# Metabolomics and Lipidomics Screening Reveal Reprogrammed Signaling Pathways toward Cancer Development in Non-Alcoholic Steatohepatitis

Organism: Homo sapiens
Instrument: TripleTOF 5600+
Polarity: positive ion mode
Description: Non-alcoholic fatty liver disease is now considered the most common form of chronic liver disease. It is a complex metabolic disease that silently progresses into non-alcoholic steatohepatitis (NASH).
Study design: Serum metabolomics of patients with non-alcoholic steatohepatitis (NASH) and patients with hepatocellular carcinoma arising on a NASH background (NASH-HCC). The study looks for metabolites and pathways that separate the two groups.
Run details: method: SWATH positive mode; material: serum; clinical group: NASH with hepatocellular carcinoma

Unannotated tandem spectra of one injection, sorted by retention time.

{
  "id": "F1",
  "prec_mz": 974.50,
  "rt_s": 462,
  "mass": [878.511, 932.556, 949.564, 950.577, 951.575, 953.522, 953.851, 954.180, 954.524, 954.859, 955.518, 958.552, 959.549, 960.514, 960.568, 961.185, 961.493, 962.540, 963.493, 965.566, 966.555, 967.178, 967.526, 967.670, 968.178, 970.611, 971.555, 972.559],
  "abundance": [5, 5, 11, 9, 16, 17, 17, 16, 11, 7, 6, 6, 26, 6, 11, 6, 16, 6, 9, 13, 19, 10, 6, 6, 6, 5, 100, 85]
}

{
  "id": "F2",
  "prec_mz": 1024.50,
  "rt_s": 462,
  "mass": [1001.531, 1001.607, 1002.568, 1003.560, 1004.488, 1004.567, 1005.537, 1006.556, 1007.369, 1007.574, 1008.532, 1008.593, 1009.549, 1010.639, 1011.218, 1011.528, 1012.619, 1015.597, 1017.509, 1018.528, 1019.532, 1019.589, 1019.936, 1020.574, 1021.502, 1021.533, 1022.220, 1022.529],
  "abundance": [13, 10, 26, 74, 9, 51, 100, 58, 10, 34, 10, 9, 16, 16, 11, 8, 27, 13, 13, 15, 23, 13, 9, 9, 13, 10, 18, 18]
}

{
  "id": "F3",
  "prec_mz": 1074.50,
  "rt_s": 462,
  "mass": [740.275, 824.315, 853.314, 869.333, 870.313, 871.351, 926.360, 927.366, 1016.624, 1054.249, 1054.617, 1055.622, 1056.625, 1057.586, 1058.552, 1059.326, 1060.640, 1061.533, 1062.669, 1063.402, 1063.492, 1065.624, 1068.276, 1068.811, 1070.625, 1071.469, 1071.632, 1072.603],
  "abundance": [76, 33, 16, 100, 26, 16, 49, 15, 17, 23, 78, 44, 48, 57, 17, 17, 47, 18, 32, 18, 23, 23, 20, 20, 59, 28, 25, 18]
}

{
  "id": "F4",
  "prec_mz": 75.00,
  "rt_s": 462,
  "mass": [51.021, 53.002, 53.038, 55.056, 56.049, 56.963, 58.029, 58.065, 59.051, 60.049, 60.080, 61.035, 63.999, 65.040, 67.990, 68.050, 69.045, 70.066, 72.047, 72.080, 72.997, 73.064],
  "abundance": [1, 9, 2, 2, 2, 2, 5, 4, 100, 12, 3, 17, 3, 1, 2, 1, 18, 3, 1, 2, 1, 4]
}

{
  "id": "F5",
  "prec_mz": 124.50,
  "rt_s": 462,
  "mass": [55.053, 58.064, 59.048, 59.070, 65.038, 68.051, 70.064, 72.082, 73.064, 77.037, 79.054, 84.078, 86.068, 91.052, 93.066, 100.076, 105.032, 106.063, 108.079, 109.008, 114.067, 114.089, 116.061, 117.073, 118.084, 119.088, 121.029, 122.095],
  "abundance": [8, 56, 15, 17, 8, 3, 8, 10, 17, 7, 5, 5, 4, 7, 6, 4, 5, 4, 3, 4, 7, 4, 6, 7, 100, 14, 11, 8]
}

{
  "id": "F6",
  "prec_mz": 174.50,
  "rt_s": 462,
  "mass": [55.054, 59.049, 70.064, 73.064, 77.038, 81.068, 84.080, 93.067, 103.039, 105.067, 110.068, 118.086, 120.079, 128.064, 130.074, 133.064, 135.044, 138.066, 141.959, 149.021, 149.120, 156.079, 157.093, 159.100, 161.103, 162.111, 163.037, 163.109],
  "abundance": [14, 18, 17, 18, 19, 16, 16, 19, 20, 22, 16, 22, 33, 15, 22, 17, 37, 18, 15, 46, 17, 16, 15, 16, 18, 100, 28, 15]
}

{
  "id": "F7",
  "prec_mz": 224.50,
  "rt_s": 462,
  "mass": [91.053, 93.068, 100.074, 101.078, 111.113, 118.063, 129.069, 130.066, 133.099, 134.060, 144.079, 145.099, 146.057, 147.067, 149.022, 159.065, 160.095, 161.096, 165.054, 188.070, 193.133, 203.075, 205.158, 215.123, 216.159, 217.164, 219.173, 220.177],
  "abundance": [8, 9, 81, 10, 7, 13, 10, 8, 7, 8, 13, 9, 14, 7, 21, 11, 11, 8, 11, 39, 7, 8, 29, 8, 100, 15, 8, 21]
}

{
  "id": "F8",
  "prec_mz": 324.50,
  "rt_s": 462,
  "mass": [89.060, 111.117, 114.892, 120.083, 133.088, 163.098, 189.102, 197.928, 199.170, 215.128, 216.092, 217.097, 233.165, 279.114, 283.178, 285.188, 289.117, 289.292, 290.121, 301.140, 303.142, 305.150, 311.181, 315.128, 317.128, 319.131, 321.132, 322.207],
  "abundance": [14, 14, 14, 24, 31, 15, 15, 13, 16, 14, 13, 31, 15, 22, 13, 18, 100, 14, 23, 30, 25, 25, 16, 18, 18, 25, 28, 22]
}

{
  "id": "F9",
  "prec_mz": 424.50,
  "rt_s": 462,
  "mass": [86.060, 87.044, 89.060, 103.040, 131.070, 133.085, 134.089, 175.099, 177.111, 178.116, 221.138, 239.148, 265.163, 283.176, 309.192, 327.200, 371.225, 397.239, 401.256, 409.183, 411.218, 415.252, 416.258, 417.255, 418.258, 419.266, 419.759, 420.258],
  "abundance": [4, 3, 25, 3, 3, 46, 4, 2, 24, 3, 7, 2, 4, 3, 4, 5, 8, 2, 3, 4, 3, 100, 36, 9, 3, 2, 4, 2]
}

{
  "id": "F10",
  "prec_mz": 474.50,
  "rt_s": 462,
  "mass": [86.059, 89.060, 133.086, 147.065, 155.071, 341.016, 369.121, 411.226, 429.086, 430.094, 445.114, 446.114, 451.220, 452.256, 453.207, 454.212, 455.238, 456.246, 457.246, 459.294, 460.264, 461.278, 462.293, 465.197, 467.186, 468.190, 469.199, 472.272],
  "abundance": [2, 2, 3, 2, 1, 3, 2, 1, 2, 1, 4, 1, 2, 1, 100, 30, 33, 10, 4, 3, 5, 2, 2, 2, 7, 1, 2, 10]
}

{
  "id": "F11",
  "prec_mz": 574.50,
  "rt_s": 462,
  "mass": [133.085, 523.262, 533.316, 543.297, 544.299, 550.261, 551.224, 552.226, 552.320, 554.331, 555.305, 556.346, 557.206, 557.259, 557.331, 558.254, 560.325, 561.323, 562.315, 564.317, 565.278, 568.289, 569.244, 569.326, 570.355, 571.267, 572.275],
  "abundance": [14, 13, 12, 49, 20, 14, 14, 13, 14, 11, 18, 18, 13, 37, 17, 21, 100, 31, 17, 16, 46, 19, 20, 11, 28, 42, 13]
}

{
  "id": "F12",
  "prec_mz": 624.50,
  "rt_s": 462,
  "mass": [221.085, 355.070, 445.253, 574.295, 586.351, 588.371, 589.379, 603.792, 604.295, 604.796, 605.333, 607.345, 608.351, 610.180, 610.350, 611.185, 611.351, 612.183, 612.321, 613.181, 614.348, 614.786, 615.278, 616.358, 619.322, 620.353, 622.361, 622.769],
  "abundance": [18, 56, 23, 35, 18, 26, 15, 100, 84, 22, 66, 17, 28, 83, 100, 52, 38, 41, 49, 26, 27, 31, 44, 28, 17, 33, 57, 21]
}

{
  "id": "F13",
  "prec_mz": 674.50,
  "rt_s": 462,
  "mass": [429.089, 598.361, 635.318, 649.359, 650.374, 652.376, 652.872, 653.397, 654.310, 654.372, 655.278, 656.362, 657.275, 658.381, 659.284, 660.362, 662.338, 663.383, 664.382, 665.368, 666.367, 667.396, 668.350, 668.417, 669.347, 670.362, 671.330, 672.343],
  "abundance": [24, 28, 21, 76, 36, 17, 19, 35, 19, 20, 23, 33, 69, 21, 27, 18, 18, 33, 21, 28, 100, 68, 21, 33, 33, 34, 42, 32]
}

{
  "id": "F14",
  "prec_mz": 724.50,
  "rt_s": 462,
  "mass": [685.421, 686.437, 687.415, 696.909, 697.428, 698.427, 698.952, 700.411, 701.289, 703.300, 704.410, 704.907, 705.400, 706.391, 707.406, 708.405, 709.412, 710.407, 711.409, 712.386, 712.435, 715.384, 716.370, 716.935, 717.402, 720.393, 721.375, 722.389],
  "abundance": [31, 15, 7, 7, 9, 9, 7, 7, 20, 7, 7, 11, 20, 9, 100, 57, 33, 23, 15, 7, 7, 12, 7, 11, 7, 12, 12, 13]
}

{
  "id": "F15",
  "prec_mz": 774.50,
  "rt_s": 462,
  "mass": [750.434, 751.432, 752.347, 752.431, 753.400, 753.972, 754.439, 755.421, 756.393, 757.430, 758.230, 758.416, 759.232, 759.453, 760.386, 761.194, 762.394, 763.442, 764.442, 765.405, 766.414, 767.422, 767.897, 768.421, 769.437, 769.908, 770.420, 771.464],
  "abundance": [28, 34, 14, 28, 100, 20, 36, 29, 17, 29, 19, 14, 15, 12, 23, 13, 17, 31, 33, 86, 34, 76, 14, 56, 20, 15, 19, 22]
}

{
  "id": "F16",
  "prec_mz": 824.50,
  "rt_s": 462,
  "mass": [794.467, 796.490, 797.490, 803.440, 803.941, 804.473, 804.946, 805.342, 805.479, 806.475, 807.455, 808.163, 808.486, 809.014, 809.358, 809.494, 810.491, 812.436, 813.410, 814.451, 815.353, 816.460, 817.472, 818.468, 819.476, 819.980, 820.469, 821.498],
  "abundance": [21, 32, 12, 17, 22, 12, 15, 11, 17, 15, 10, 9, 73, 20, 10, 59, 21, 10, 10, 12, 11, 30, 11, 100, 59, 9, 27, 12]
}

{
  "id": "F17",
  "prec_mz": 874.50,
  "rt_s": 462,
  "mass": [836.496, 838.496, 839.504, 841.472, 851.377, 852.404, 852.532, 852.747, 853.515, 853.969, 854.508, 855.330, 855.499, 855.532, 856.485, 859.951, 860.354, 860.484, 860.947, 861.485, 862.499, 863.489, 864.457, 865.479, 866.469, 867.463, 868.492, 868.839],
  "abundance": [6, 20, 16, 5, 8, 8, 9, 6, 10, 5, 29, 5, 7, 7, 11, 7, 5, 100, 17, 50, 27, 9, 44, 24, 20, 7, 8, 5]
}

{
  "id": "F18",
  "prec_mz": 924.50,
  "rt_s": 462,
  "mass": [884.486, 895.473, 903.446, 904.391, 904.463, 905.481, 905.562, 906.499, 907.370, 907.475, 907.567, 908.480, 908.553, 909.342, 909.478, 911.326, 912.536, 914.507, 917.516, 918.439, 919.563, 920.342, 920.451, 920.531, 920.884, 921.351, 921.483, 924.501],
  "abundance": [26, 26, 23, 25, 28, 75, 47, 100, 26, 46, 33, 84, 29, 38, 68, 23, 23, 34, 26, 37, 30, 44, 44, 35, 23, 26, 25, 26]
}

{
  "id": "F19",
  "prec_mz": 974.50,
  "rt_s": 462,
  "mass": [919.591, 949.572, 950.589, 951.549, 953.515, 953.836, 954.171, 954.514, 954.847, 958.486, 959.551, 960.502, 961.178, 961.510, 962.427, 962.531, 963.553, 965.526, 966.558, 966.828, 967.534, 967.862, 968.504, 969.501, 971.389, 971.547, 972.553, 974.512],
  "abundance": [7, 17, 12, 20, 22, 26, 20, 28, 9, 7, 26, 11, 8, 28, 9, 7, 9, 9, 12, 8, 19, 15, 14, 12, 11, 100, 61, 12]
}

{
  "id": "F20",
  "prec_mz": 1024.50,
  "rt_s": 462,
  "mass": [1001.521, 1001.575, 1002.571, 1003.155, 1003.570, 1004.564, 1005.026, 1005.546, 1006.551, 1007.539, 1009.561, 1011.426, 1011.527, 1012.337, 1012.481, 1013.338, 1013.590, 1014.512, 1017.553, 1018.455, 1018.605, 1019.341, 1019.553, 1020.511, 1020.572, 1021.531, 1022.444, 1022.545],
  "abundance": [10, 21, 19, 9, 70, 37, 12, 100, 62, 18, 17, 18, 8, 9, 13, 12, 17, 12, 10, 11, 20, 9, 42, 23, 13, 34, 11, 9]
}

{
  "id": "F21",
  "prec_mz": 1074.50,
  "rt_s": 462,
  "mass": [112.896, 373.126, 740.268, 741.282, 852.317, 869.319, 870.343, 926.349, 1051.522, 1052.525, 1054.600, 1056.525, 1056.612, 1056.731, 1057.579, 1058.209, 1058.653, 1059.312, 1059.671, 1060.642, 1062.661, 1064.637, 1066.417, 1070.235, 1070.636, 1071.447, 1071.611, 1072.584],
  "abundance": [20, 18, 85, 33, 20, 100, 52, 41, 22, 35, 46, 26, 58, 22, 66, 33, 39, 22, 22, 68, 22, 35, 60, 26, 76, 56, 22, 73]
}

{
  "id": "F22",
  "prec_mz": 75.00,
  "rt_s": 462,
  "mass": [51.023, 53.002, 53.039, 55.056, 56.054, 57.056, 58.029, 58.069, 58.870, 59.050, 60.046, 60.082, 61.040, 69.046, 70.064, 72.045, 72.084, 73.064],
  "abundance": [1, 12, 3, 3, 2, 2, 2, 7, 1, 100, 8, 16, 22, 18, 5, 3, 3, 3]
}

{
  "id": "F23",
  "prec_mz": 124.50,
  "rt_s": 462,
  "mass": [56.050, 57.064, 58.064, 59.048, 59.073, 61.038, 65.037, 67.053, 70.063, 72.081, 73.064, 77.037, 79.052, 81.069, 84.078, 84.958, 91.053, 93.043, 109.060, 111.045, 114.088, 115.062, 116.066, 118.086, 119.033, 119.085, 121.027, 122.094],
  "abundance": [4, 8, 63, 13, 19, 5, 9, 4, 12, 4, 14, 5, 8, 5, 4, 5, 6, 5, 8, 4, 10, 7, 4, 100, 4, 6, 8, 6]
}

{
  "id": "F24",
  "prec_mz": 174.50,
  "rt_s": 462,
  "mass": [59.050, 67.054, 69.069, 70.064, 73.066, 77.040, 89.066, 91.054, 93.068, 103.039, 105.069, 107.049, 116.071, 118.084, 120.081, 129.066, 130.077, 132.081, 135.047, 143.119, 149.025, 149.120, 157.093, 158.095, 160.097, 162.113, 163.038, 170.100],
  "abundance": [16, 13, 17, 26, 19, 14, 12, 16, 23, 26, 19, 20, 15, 16, 47, 12, 26, 21, 28, 13, 54, 14, 20, 18, 14, 100, 17, 15]
}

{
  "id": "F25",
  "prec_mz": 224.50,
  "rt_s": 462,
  "mass": [77.040, 91.055, 100.075, 118.067, 119.050, 134.061, 140.998, 145.106, 146.061, 149.024, 159.065, 160.089, 165.055, 173.078, 177.055, 188.070, 189.067, 203.086, 205.160, 208.135, 209.152, 216.159, 217.105, 217.165, 219.175, 220.176, 221.178, 222.108],
  "abundance": [8, 9, 60, 8, 8, 12, 6, 8, 14, 27, 17, 14, 8, 7, 11, 36, 7, 8, 35, 7, 6, 100, 9, 21, 8, 20, 11, 6]
}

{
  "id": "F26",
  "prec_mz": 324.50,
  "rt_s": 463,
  "mass": [89.061, 103.042, 117.048, 120.078, 124.073, 133.083, 157.096, 188.065, 197.930, 217.094, 225.104, 233.169, 241.094, 259.113, 261.158, 265.130, 283.175, 286.110, 287.103, 289.116, 301.138, 303.136, 311.170, 313.260, 317.122, 319.126, 321.137, 322.149],
  "abundance": [15, 18, 15, 25, 16, 36, 18, 16, 25, 40, 16, 23, 24, 21, 30, 21, 29, 27, 31, 100, 50, 23, 25, 27, 31, 28, 37, 18]
}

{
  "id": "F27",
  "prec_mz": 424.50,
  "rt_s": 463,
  "mass": [86.060, 87.043, 89.060, 131.068, 133.086, 134.090, 175.099, 177.113, 178.118, 221.137, 239.147, 265.163, 270.168, 309.192, 327.204, 371.228, 401.257, 402.235, 409.185, 411.227, 413.947, 415.253, 416.258, 417.258, 418.261, 419.263, 419.757, 420.260],
  "abundance": [4, 3, 24, 3, 45, 3, 3, 23, 3, 8, 2, 4, 2, 4, 5, 9, 3, 2, 6, 5, 2, 100, 37, 8, 3, 3, 7, 3]
}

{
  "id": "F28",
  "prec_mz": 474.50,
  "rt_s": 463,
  "mass": [86.061, 87.045, 89.060, 111.045, 131.071, 133.086, 147.065, 195.118, 305.162, 325.702, 341.020, 429.086, 445.120, 451.215, 453.211, 453.368, 454.217, 454.790, 455.242, 456.249, 457.243, 458.246, 459.297, 460.297, 467.189, 468.193, 469.199, 472.278],
  "abundance": [3, 2, 3, 2, 2, 4, 2, 2, 2, 2, 4, 2, 3, 3, 100, 2, 72, 2, 36, 11, 4, 2, 5, 3, 7, 2, 3, 11]
}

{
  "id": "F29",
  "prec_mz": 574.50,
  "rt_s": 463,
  "mass": [133.085, 543.296, 544.303, 545.323, 550.309, 550.756, 551.227, 552.311, 552.806, 555.281, 556.336, 557.263, 557.329, 558.250, 559.275, 560.325, 561.322, 561.801, 562.317, 564.336, 564.833, 565.280, 566.304, 568.311, 569.268, 570.367, 571.258, 572.351],
  "abundance": [15, 54, 13, 13, 25, 21, 26, 19, 13, 30, 18, 31, 16, 33, 23, 100, 50, 15, 25, 15, 15, 55, 20, 19, 24, 18, 62, 22]
}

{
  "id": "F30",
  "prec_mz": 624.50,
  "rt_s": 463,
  "mass": [120.080, 175.118, 284.089, 302.099, 355.068, 403.163, 421.171, 431.157, 445.250, 446.251, 544.238, 562.248, 574.294, 575.297, 603.789, 604.292, 604.790, 605.318, 606.310, 610.184, 610.343, 611.177, 612.320, 614.783, 615.284, 615.784, 616.281, 622.770],
  "abundance": [14, 9, 13, 14, 10, 16, 10, 17, 42, 11, 18, 12, 49, 16, 100, 89, 46, 19, 8, 9, 22, 9, 15, 60, 46, 18, 9, 26]
}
